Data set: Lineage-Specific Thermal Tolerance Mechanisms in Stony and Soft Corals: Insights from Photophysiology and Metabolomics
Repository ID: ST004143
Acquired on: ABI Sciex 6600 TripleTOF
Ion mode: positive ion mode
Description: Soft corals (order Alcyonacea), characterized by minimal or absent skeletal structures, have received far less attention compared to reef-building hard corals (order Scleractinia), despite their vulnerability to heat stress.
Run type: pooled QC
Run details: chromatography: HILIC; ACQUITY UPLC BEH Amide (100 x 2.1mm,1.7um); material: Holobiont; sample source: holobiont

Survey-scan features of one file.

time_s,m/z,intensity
147,864.572,1.5e6
147,562.201,1.2e6
147,738.661,4.6e6
147,750.587,4.4e6
147,786.660,3.5e6
147,533.198,3.2e6
147,752.599,3.1e6
147,388.296,2.8e6
147,558.229,2.0e6
148,156.150,1.4e7
148,760.644,1.2e7
148,258.279,1.2e7
148,784.649,3.5e6
148,440.348,3.4e6
148,806.629,3.4e6
148,472.193,3.0e6
148,256.263,2.5e6
148,447.161,2.3e6
148,276.108,1.6e6
148,644.230,1.3e6
148,164.118,1.0e6
149,799.599,3.6e6
149,78.287,3.4e6
149,892.630,3.2e6
149,242.284,2.8e6
149,772.647,2.3e6
149,770.634,1.6e6
149,139.098,1.2e6
149,703.222,1.2e6
149,300.290,1.1e7
149,744.616,1.1e7
149,448.342,8.6e6
149,756.614,8.5e6
149,675.267,7.0e6
149,746.631,6.9e6
149,356.145,6.5e6
149,784.582,4.8e6
149,128.143,3.3e6
149,512.188,1.5e6
149,81.402,1.3e6
149,160.097,1.3e6
150,778.595,1.1e7
150,780.618,6.8e6
150,223.108,2.7e6
150,446.326,2.2e6
150,375.176,1.8e6
150,78.399,1.7e6
151,286.310,1.2e7
151,720.614,9.8e6
151,752.583,9.6e6
151,750.567,7.8e6
151,742.599,7.3e6
151,268.300,6.9e6
151,74.287,6.4e6
151,774.564,6.1e6
151,754.597,6.0e6
151,723.633,5.3e6
151,957.551,4.0e6
151,860.600,3.9e6
151,416.203,3.6e6
151,910.641,3.3e6
151,76.954,2.8e6
151,850.595,2.7e6
151,784.546,2.0e6
151,92.068,1.6e6
151,79.621,1.3e6
151,814.590,8.2e6
151,372.384,6.9e6
151,740.582,5.0e6
151,199.009,2.8e6
151,738.569,2.6e6
151,607.183,2.5e6
151,78.063,2.1e6
151,77.178,2.0e6
151,150.103,1.4e6
151,591.441,1.4e6
151,766.536,1.3e6
152,700.550,1.4e7
152,734.628,7.1e6
152,724.644,5.5e6
152,380.280,4.1e6
152,715.504,2.1e6
153,714.567,1.6e7
153,127.087,1.3e7
153,722.629,1.2e7
153,71.173,6.5e6
153,746.593,5.9e6
153,774.625,5.1e6
153,721.617,5.0e6
153,736.644,4.9e6
153,370.161,4.5e6
153,74.399,4.3e6
153,75.397,3.4e6
153,840.649,3.1e6
153,72.506,2.7e6
153,73.839,2.7e6
153,646.505,2.1e6
153,579.281,1.6e6
153,75.508,1.6e6
153,309.242,1.5e6
153,78.959,1.3e6
153,728.582,1.5e7
153,662.536,1.2e7
153,142.098,8.2e6
153,100.112,6.4e6
153,74.063,4.7e6
153,724.550,4.4e6
153,75.956,3.8e6
153,75.621,3.7e6
153,77.402,3.3e6
153,402.187,2.4e6
153,587.229,2.4e6
153,74.175,2.3e6
153,958.556,2.0e6
153,97.991,1.9e6
153,75.732,1.7e6
153,77.513,1.6e6
153,319.113,1.5e6
153,812.577,1.4e6
153,791.660,1.3e6
153,680.285,1.3e6
153,773.612,1.2e6
154,165.051,1.3e7
154,75.845,9.5e6
154,337.321,6.5e6
154,660.521,4.7e6
154,710.534,4.6e6
154,70.948,4.6e6
154,115.123,4.0e6
154,798.564,1.4e6
155,712.550,1.3e7
155,74.287,1.1e7
155,206.046,9.1e6
155,686.536,7.2e6
155,72.841,5.7e6
155,74.399,4.7e6
155,124.024,4.3e6
155,692.548,3.7e6
155,447.197,3.3e6
155,72.282,3.2e6
155,102.128,3.1e6
155,775.628,2.7e6
155,72.617,2.2e6
155,792.255,2.0e6
155,70.724,1.4e6
155,72.393,1.2e6
155,800.644,1.1e6
155,684.521,6.4e6
155,72.506,5.8e6
155,299.163,5.7e6
155,634.504,4.2e6
155,401.102,2.8e6
155,259.129,2.8e6
155,804.670,2.5e6
155,74.096,2.3e6
155,802.655,1.8e6
155,222.020,1.7e6
155,690.530,1.6e6
155,201.088,1.3e6
155,385.274,1.3e6
156,311.163,5.8e6
156,98.097,4.6e6
156,183.061,4.2e6
156,672.521,4.0e6
156,804.254,3.0e6
156,768.635,2.9e6
156,620.488,2.9e6
156,596.159,2.5e6
156,167.048,2.2e6
156,176.118,1.5e6
156,409.122,1.4e6
156,608.159,1.3e6
157,127.087,1.5e7
157,181.028,1.5e7
157,71.173,1.3e7
157,610.504,1.2e7
157,98.975,6.2e6
157,688.493,6.1e6
157,158.012,5.5e6
157,71.284,5.1e6
157,234.020,3.9e6
157,790.656,2.8e6
157,673.524,2.8e6
157,740.603,2.6e6
157,413.102,2.5e6
157,71.060,2.1e6
157,760.610,1.7e6
157,793.582,1.4e6
157,70.949,5.8e6
157,142.035,5.7e6
157,661.483,4.2e6
157,1002.615,2.9e6
157,378.130,1.9e6
157,160.045,1.8e6
157,159.067,1.3e6
157,118.065,1.2e6
157,731.566,1.1e6
158,776.640,1.3e7
158,364.269,1.3e7
158,844.605,9.7e6
